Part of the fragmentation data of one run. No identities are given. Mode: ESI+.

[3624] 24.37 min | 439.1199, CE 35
strong (>30%): 213.1953 305.0548 306.1875 321.1723 351.1503 420.4328 421.2932
medium (5-30%): 214.1813 276.1070 393.2527

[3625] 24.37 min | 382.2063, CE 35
strong (>30%): 132.0477
medium (5-30%): 220.1696 235.1432 253.0457 336.0683 364.1830
weak (<5%): 202.0884 202.7820 250.1961 346.7565

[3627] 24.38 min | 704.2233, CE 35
strong (>30%): 219.0265 286.9528 328.8112 347.0477 365.1064 520.9291
medium (5-30%): 450.7984 571.1788 615.0394 668.8654

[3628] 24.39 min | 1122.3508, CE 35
strong (>30%): 890.1973 990.0569
medium (5-30%): 778.0685 790.0547 878.2211 891.0510 991.2031
weak (<5%): 646.2108 758.2838 970.1941

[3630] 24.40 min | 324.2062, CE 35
strong (>30%): 268.1735
weak (<5%): 212.1142

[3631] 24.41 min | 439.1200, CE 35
strong (>30%): 305.0528 306.1851 395.1399 420.2067 421.0968
medium (5-30%): 213.2283 277.1630 307.3336 335.0880 350.7576

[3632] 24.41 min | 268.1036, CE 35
strong (>30%): 135.9813

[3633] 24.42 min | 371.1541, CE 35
strong (>30%): 203.0468 209.0318 238.9945 353.1457
medium (5-30%): 192.0634 325.1259 335.0946 350.9902 352.2352 355.0719

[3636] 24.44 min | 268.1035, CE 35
strong (>30%): 135.9717

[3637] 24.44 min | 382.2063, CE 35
strong (>30%): 132.0377
medium (5-30%): 220.1499 235.1549 253.1756 364.0857
weak (<5%): 213.1087 336.2065

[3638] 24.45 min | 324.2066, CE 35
strong (>30%): 268.1676
weak (<5%): 212.1103

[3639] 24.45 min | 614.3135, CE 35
strong (>30%): 596.2576
medium (5-30%): 190.9616 218.1496 245.0116 362.4154 417.7703 481.9164 485.3399 568.0198 590.1485

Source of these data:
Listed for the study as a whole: Petroselinum crispum, blank sample
MS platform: LTQ-FT (Thermo Fisher Scientific)
This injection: treatment: cultivation shelf grown; cultivar: Paramount; tissue: shoot
Title: LC-MS analysis of parsley
Accession: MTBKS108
